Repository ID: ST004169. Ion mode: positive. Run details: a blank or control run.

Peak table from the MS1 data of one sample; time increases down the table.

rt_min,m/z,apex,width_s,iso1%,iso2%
19.82,196.013,1.2e4,77,-,-
19.82,290.034,1.2e4,66,-,-
19.82,321.912,1.0e4,66,-,-
19.82,186.222,1.0e4,13,-,-
19.82,114.128,1.0e4,17,-,-
19.82,157.086,9.8e3,23,-,-
19.82,344.227,9.2e3,34,-,-
19.82,174.084,9.1e3,30,-,-
19.82,251.200,8.9e3,28,-,-
19.82,227.127,8.1e3,25,-,-
19.85,165.067,3.8e4,342,-,-
19.85,212.127,1.5e4,15,-,-
19.85,179.118,1.3e4,36,-,-
19.85,227.139,1.1e4,47,-,-
19.85,82.014,1.0e4,53,-,-
19.85,173.092,9.8e3,19,-,-
19.85,182.077,8.9e3,15,-,-
19.85,168.113,8.9e3,30,-,-
19.89,138.030,1.9e4,184,-,-
19.89,374.903,1.8e4,43,-,-
19.89,429.278,1.1e4,62,-,-
19.89,208.191,9.9e3,38,-,-
19.89,155.056,9.8e3,13,-,-
19.89,143.107,9.4e3,42,-,-
19.89,167.101,8.6e3,11,-,-
19.93,251.978,1.0e4,38,-,-
19.96,228.123,1.3e4,410,-,-
19.96,142.061,8.8e3,28,-,-
19.96,244.227,7.2e3,15,-,-
19.99,212.080,1.3e4,30,-,-
19.99,199.096,1.2e4,23,-,-
19.99,251.046,9.1e3,25,-,-
20.03,111.081,8.8e3,34,-,-
20.03,97.065,8.1e3,15,-,-
20.07,154.049,1.2e4,23,-,-
20.07,140.011,9.5e3,57,-,-
20.07,125.082,9.0e3,72,-,-
20.07,148.112,8.7e3,15,-,-
20.10,119.086,1.8e4,112,-,-
20.10,126.078,8.8e3,17,-,-
20.14,182.024,2.9e4,393,-,-
20.14,171.145,9.0e3,19,-,-
20.17,222.149,1.1e4,23,-,-
20.17,198.112,1.1e4,70,-,-
20.17,112.061,9.5e3,30,-,-
20.17,195.983,9.2e3,42,-,-
20.17,215.164,9.1e3,26,-,-
20.17,135.117,9.0e3,19,-,-
20.17,215.973,7.2e3,15,-,-
20.17,218.138,7.1e3,21,-,-
20.21,118.082,2.5e4,45,-,-
20.21,118.091,1.7e4,34,-,-
20.21,212.024,1.2e4,153,-,-
20.21,181.097,1.1e4,45,-,-
20.21,125.060,9.9e3,40,-,-
20.21,133.086,9.9e3,81,-,-
20.21,116.082,9.5e3,23,-,-
20.21,199.107,9.4e3,13,-,-
20.24,127.075,1.2e4,40,-,-
20.24,174.149,9.7e3,17,-,-
20.24,89.108,8.9e3,30,-,-
20.24,133.097,8.8e3,17,-,-
20.24,237.184,6.4e3,11,-,-
20.28,213.185,1.3e4,76,-,-
20.28,150.027,7.8e3,19,-,-
20.31,212.109,1.6e4,30,-,-
20.31,177.148,1.0e4,32,-,-
20.31,314.269,8.3e3,19,-,-
20.31,192.175,7.0e3,17,-,-
20.35,365.206,1.1e4,51,-,-
20.35,98.097,1.0e4,36,-,-
20.35,203.081,8.4e3,36,-,-
20.35,178.993,7.5e3,21,-,-
20.35,211.169,7.4e3,28,-,-
20.38,118.092,1.6e4,19,-,-
20.38,212.033,1.4e4,157,-,-
20.38,151.112,1.1e4,34,-,-
20.38,179.010,8.6e3,13,-,-
20.38,243.218,6.9e3,21,-,-
20.42,247.096,1.1e4,51,-,-
20.42,132.081,8.5e3,13,-,-
20.45,221.017,1.5e4,201,-,-
20.45,142.948,1.1e4,21,-,-
20.45,215.103,1.1e4,38,-,-
20.45,206.102,1.0e4,15,-,-
20.49,191.128,1.5e4,160,-,-
20.49,236.073,1.4e4,237,-,-
20.49,195.983,9.4e3,9,-,-
20.49,223.096,7.7e3,11,-,-
20.52,119.086,1.1e4,26,-,-
20.52,147.055,1.1e4,32,-,-
20.52,186.222,1.1e4,34,-,-
20.52,178.086,9.2e3,24,-,-
20.52,280.263,8.4e3,43,-,-
20.52,116.144,7.6e3,13,-,-
20.52,203.175,7.5e3,15,-,-
20.56,171.138,1.4e4,79,-,-
20.56,271.151,1.4e4,72,-,-
20.56,172.169,1.1e4,13,-,-
20.56,656.251,9.9e3,24,-,-
20.56,168.113,9.5e3,32,-,-
20.56,98.060,9.3e3,23,-,-
20.60,212.084,3.0e4,53,-,-
20.60,134.081,1.2e4,89,-,-
20.60,183.992,1.1e4,77,-,-
20.60,149.128,9.5e3,26,-,-
20.60,296.045,8.4e3,11,-,-
20.63,140.021,2.3e4,145,-,-
20.63,258.156,1.1e4,47,-,-
20.67,194.085,1.1e5,233,-,-
20.67,124.041,2.8e4,38,-,-
20.67,215.094,2.2e4,195,-,-
20.67,163.033,1.6e4,353,-,-
20.67,391.284,1.3e4,87,-,-
20.67,127.050,1.1e4,113,-,-
20.67,254.063,1.0e4,32,-,-
20.67,105.070,1.0e4,79,-,-
20.70,429.278,9.0e3,21,-,-
20.70,114.055,9.0e3,38,-,-
20.70,238.180,8.1e3,19,-,-
20.74,257.153,1.0e5,199,-,-
20.74,111.117,1.3e4,91,-,-
20.74,139.095,1.3e4,28,-,-
20.74,82.014,7.7e3,28,-,-
20.74,97.065,7.3e3,13,-,-
20.74,111.081,7.2e3,15,-,-
20.77,445.164,2.6e4,197,-,-
20.77,91.055,2.3e4,159,-,-
20.77,119.086,1.6e4,13,-,-
20.77,134.096,1.1e4,34,-,-
20.81,122.006,2.6e4,507,-,-
20.81,188.948,8.2e3,30,-,-
20.84,280.983,1.3e4,146,-,-
20.84,321.912,1.1e4,17,-,-
20.84,158.190,7.5e3,15,-,-
20.84,247.096,6.6e3,9,-,-
20.88,100.112,1.2e5,28,8,-
20.88,270.148,1.0e5,169,-,-
20.88,121.029,1.0e4,68,-,-
20.88,133.097,9.0e3,13,-,-
20.92,244.154,1.4e4,238,-,-
20.92,166.144,8.8e3,17,-,-
20.92,375.937,8.3e3,15,-,-
20.92,269.247,7.2e3,17,-,-
20.95,124.059,8.8e3,28,-,-
20.95,126.128,7.2e3,19,-,-
20.99,284.196,1.2e4,100,-,-
20.99,215.164,1.1e4,34,-,-
20.99,183.010,7.8e3,23,-,-
20.99,142.061,7.4e3,17,-,-
21.02,285.181,1.2e4,57,-,-
21.02,251.978,1.2e4,142,-,-
21.02,188.164,9.8e3,28,-,-
21.02,98.072,9.1e3,47,-,-
21.02,154.097,9.0e3,62,-,-
21.02,174.149,9.0e3,17,-,-
21.06,206.154,1.4e4,21,-,-
21.06,218.949,1.3e4,189,-,-
21.06,127.075,1.1e4,38,-,-
21.06,272.185,8.2e3,28,-,-
21.09,122.081,9.4e4,45,-,-
21.09,365.206,1.2e4,21,-,-
21.09,223.096,1.1e4,21,-,-
21.09,257.967,9.1e3,47,-,-
21.09,164.143,9.0e3,30,-,-
21.09,157.086,8.1e3,25,-,-
21.13,149.023,1.0e5,245,-,-
21.13,158.154,9.2e4,768,-,-
21.13,180.159,4.1e4,251,-,-
21.13,166.046,3.0e4,373,-,-
21.13,118.082,1.6e4,43,-,-
21.13,251.046,1.1e4,64,-,-
21.13,179.990,6.1e3,17,-,-
21.16,177.055,1.4e4,191,-,-
21.16,110.105,9.7e3,17,-,-
21.16,87.092,9.4e3,66,-,-
21.16,133.101,6.3e3,28,-,-
21.20,206.102,9.9e3,47,-,-
21.20,212.128,9.4e3,23,-,-
21.20,157.170,9.3e3,32,-,-
21.20,212.024,8.5e3,28,-,-
21.20,314.269,6.6e3,19,-,-
21.24,111.081,1.2e4,73,-,-
21.24,141.983,9.7e3,19,-,-
21.24,188.092,8.8e3,21,-,-
21.27,212.105,3.4e4,66,-,-
21.27,118.091,2.0e4,49,-,-
21.27,91.055,1.9e4,21,-,-
21.27,297.960,1.7e4,259,-,-
21.27,122.060,1.6e4,403,-,-
21.27,176.139,1.2e4,19,-,-
21.27,127.075,1.1e4,19,-,-
21.31,174.001,1.6e4,193,-,-
21.31,144.065,1.1e4,79,-,-
21.31,255.195,1.1e4,47,-,-
21.31,215.164,1.1e4,64,-,-
21.31,172.169,1.1e4,60,-,-
21.31,98.097,8.6e3,77,-,-
21.31,156.081,7.9e3,32,-,-
21.34,273.960,2.7e4,229,-,-
21.34,119.118,1.2e4,107,-,-
21.34,178.993,1.1e4,23,-,-
21.38,155.107,4.3e4,150,-,-
21.38,189.160,1.7e4,154,-,-
21.38,122.547,1.6e4,21,-,-
21.38,174.121,1.2e4,75,-,-
21.38,134.081,1.1e4,9,-,-
21.38,227.127,9.7e3,19,-,-
21.38,228.159,9.4e3,43,-,-
21.38,181.097,8.7e3,15,-,-
21.38,199.108,8.4e3,15,-,-
21.41,274.994,2.4e4,188,-,-
21.41,296.926,1.8e4,34,-,-
21.41,611.184,1.7e4,231,62,-
21.41,145.019,1.5e4,254,-,-
21.41,182.078,1.2e4,34,-,-
21.41,142.097,1.0e4,36,-,-
21.41,125.060,8.4e3,40,-,-
21.41,147.055,7.9e3,19,-,-
21.41,139.095,7.5e3,34,-,-
21.41,142.052,7.1e3,15,-,-
21.45,198.001,4.7e4,237,-,-
21.45,140.071,1.2e4,116,-,-
21.45,199.096,1.1e4,58,-,-
21.45,321.912,1.0e4,84,-,-
21.45,179.118,8.4e3,17,-,-
21.45,170.056,8.3e3,15,-,-
21.48,218.110,4.6e4,341,-,-
21.48,167.107,2.4e4,410,-,-
21.48,140.011,1.1e4,64,-,-
21.48,82.014,1.1e4,32,-,-
21.48,170.154,9.7e3,40,-,-
21.48,190.107,7.9e3,23,-,-
21.52,158.154,8.2e4,19,-,-
21.52,213.094,2.9e4,262,-,-
21.52,96.056,1.3e4,48,-,-
21.52,84.058,1.1e4,108,-,-
21.52,227.139,9.9e3,75,-,-
21.52,656.252,9.8e3,36,-,-
21.52,178.086,9.6e3,17,-,-
21.52,203.081,8.4e3,17,-,-
21.52,220.169,8.4e3,15,-,-
21.52,197.128,8.2e3,22,-,-
21.52,135.117,8.0e3,24,-,-
21.55,251.200,9.0e3,72,-,-
21.55,141.983,7.3e3,13,-,-
21.59,536.164,2.6e4,293,-,-
21.59,183.138,1.1e4,32,-,-
21.59,272.222,9.8e3,19,-,-
21.59,244.227,8.0e3,36,-,-
21.63,97.992,4.4e4,335,-,-
21.63,161.050,2.1e4,221,-,-
21.63,371.315,8.5e3,13,-,-
21.66,165.070,1.7e4,85,-,-
21.66,164.143,1.1e4,32,-,-
21.66,192.175,1.1e4,26,-,-
21.70,135.102,7.6e4,215,-,-
21.70,162.045,1.4e4,133,-,-
21.70,258.156,1.1e4,41,-,-
21.70,174.149,1.0e4,34,-,-
21.70,164.971,9.1e3,68,-,-
21.73,212.105,3.3e4,76,-,-
21.73,212.128,7.5e3,28,-,-
21.77,137.984,4.0e4,427,-,-
21.77,173.017,1.8e4,78,-,-
21.77,210.170,1.3e4,109,-,-
21.77,186.944,1.2e4,82,-,-
21.77,254.063,1.1e4,37,-,-
21.77,226.180,1.0e4,146,-,-
21.77,89.060,9.7e3,26,-,-
21.77,126.076,8.9e3,13,-,-
21.77,179.010,8.9e3,15,-,-
21.77,226.144,8.2e3,15,-,-
21.77,246.133,8.1e3,13,-,-
21.77,429.278,8.0e3,17,-,-
21.77,375.937,7.3e3,17,-,-
21.81,214.099,4.3e4,294,-,-
21.81,423.182,2.7e4,150,-,-
21.81,219.174,1.4e4,206,-,-
21.81,144.043,1.2e4,242,-,-
21.81,227.175,1.0e4,39,-,-
21.81,234.185,9.5e3,50,-,-
21.81,186.185,8.9e3,41,-,-
21.81,98.072,8.9e3,17,-,-
21.81,285.181,8.1e3,30,-,-
21.81,146.060,8.0e3,26,-,-
21.81,382.200,7.5e3,17,-,-
21.84,219.983,2.1e4,70,-,-
21.84,91.055,2.0e4,43,-,-
21.84,103.051,1.2e4,148,-,-
21.84,241.179,9.8e3,101,-,-
21.88,195.983,1.2e4,89,-,-
21.88,228.159,1.0e4,11,-,-
21.88,401.247,9.5e3,32,-,-
21.88,176.139,8.5e3,19,-,-
21.91,118.082,1.2e4,19,-,-
21.91,215.973,1.0e4,30,-,-
21.91,119.061,9.6e3,30,-,-
21.91,82.014,9.4e3,15,-,-
21.91,81.070,8.7e3,56,-,-
21.91,125.060,8.3e3,35,-,-
21.95,241.154,2.5e4,248,-,-
21.95,103.131,1.1e4,77,-,-
21.95,144.065,1.0e4,46,-,-
21.95,223.169,1.0e4,90,-,-
21.95,257.967,1.0e4,19,-,-
21.95,147.055,8.0e3,24,-,-
21.95,217.180,6.9e3,35,-,-
21.95,758.219,6.6e3,15,-,-
21.99,235.080,2.2e4,176,-,-
21.99,127.075,1.4e4,35,-,-
21.99,223.096,1.1e4,54,-,-
21.99,114.055,9.9e3,13,-,-
21.99,227.139,9.7e3,22,-,-
21.99,249.184,7.1e3,26,-,-
22.02,118.091,1.6e4,44,-,-
22.02,537.165,1.5e4,169,-,-
22.02,102.013,1.2e4,114,-,-
22.02,206.154,1.0e4,19,-,-
22.02,143.048,7.5e3,39,-,-
22.06,282.973,1.4e4,121,-,-
22.06,89.060,1.3e4,26,-,-
22.06,181.097,9.9e3,19,-,-
22.09,124.041,2.8e4,71,-,-
22.09,212.108,1.6e4,28,-,-
22.09,332.149,8.7e3,15,-,-
22.09,164.136,7.0e3,15,-,-
22.13,157.028,1.6e4,282,-,-
22.13,162.091,1.1e4,9,-,-
22.13,251.200,7.8e3,30,-,-
22.13,184.112,7.1e3,18,-,-
22.17,91.054,1.6e4,22,-,-
22.17,122.547,1.1e4,26,-,-
22.17,105.070,1.0e4,78,-,-
22.17,284.196,9.9e3,82,-,-
22.17,120.024,7.9e3,26,-,-
22.17,151.123,7.5e3,26,-,-
22.20,135.102,7.1e4,101,-,-
22.20,148.087,1.3e4,41,-,-
22.20,120.091,1.2e4,41,-,-
22.20,215.102,9.5e3,48,-,-
22.20,142.948,9.1e3,15,-,-
22.20,359.204,6.4e3,26,-,-
22.24,149.117,2.4e4,242,-,-
22.24,260.997,1.0e4,67,-,-
22.24,164.143,8.7e3,37,-,-
22.24,149.128,7.2e3,20,-,-
22.28,159.113,1.1e4,74,-,-
22.28,220.169,8.0e3,20,-,-
22.31,141.113,1.1e5,9,-,-
22.31,185.092,1.1e4,116,-,-
22.31,200.147,1.0e4,33,-,-
22.31,134.081,9.1e3,39,-,-
22.31,212.128,8.3e3,24,-,-
22.35,163.029,1.8e4,180,-,-
22.35,178.159,8.1e3,26,-,-
22.35,656.251,8.0e3,37,-,-
22.35,124.059,7.9e3,29,-,-
22.35,217.007,6.4e3,22,-,-
22.39,199.096,9.7e3,44,-,-
22.39,153.127,8.5e3,20,-,-
22.39,538.163,8.4e3,18,-,-
22.39,255.231,8.1e3,22,-,-
22.42,95.061,1.2e5,9,-,-
22.42,141.113,1.1e5,13,-,-
22.42,257.967,1.0e4,13,-,-
22.46,250.994,1.8e4,225,-,-
22.46,180.003,1.6e4,112,-,-
22.46,103.131,1.2e4,39,-,-
22.46,99.092,1.1e4,26,-,-
22.50,208.191,1.4e4,167,-,-
22.50,255.195,9.9e3,31,-,-
22.50,199.108,8.8e3,24,-,-
22.50,254.063,8.7e3,24,-,-
22.50,375.937,8.6e3,22,-,-
22.50,182.077,8.2e3,37,-,-
22.50,222.149,7.4e3,44,-,-
22.53,119.040,1.3e5,161,-,-
22.53,197.017,5.7e4,239,-,-
22.53,165.070,1.8e4,63,-,-
22.53,346.981,1.3e4,178,-,-
22.57,149.060,2.1e4,132,-,-
22.57,159.102,1.1e4,116,-,-
22.57,371.315,1.1e4,13,-,-
22.57,167.101,7.4e3,18,-,-
22.57,98.060,6.7e3,22,-,-
22.60,686.200,9.3e3,15,-,-
22.60,157.086,8.2e3,13,-,-
22.60,218.138,7.8e3,13,-,-
22.60,274.943,6.8e3,20,-,-
22.64,197.008,1.4e4,70,-,-
22.64,178.159,7.8e3,19,-,-
22.64,220.169,7.2e3,11,-,-
22.68,195.977,1.3e4,19,-,-
22.68,179.010,1.2e4,50,-,-
22.68,120.024,8.3e3,24,-,-
22.71,122.547,1.7e4,15,-,-
22.71,138.055,1.0e4,11,-,-
22.71,186.185,7.8e3,26,-,-
22.71,114.055,7.6e3,9,-,-
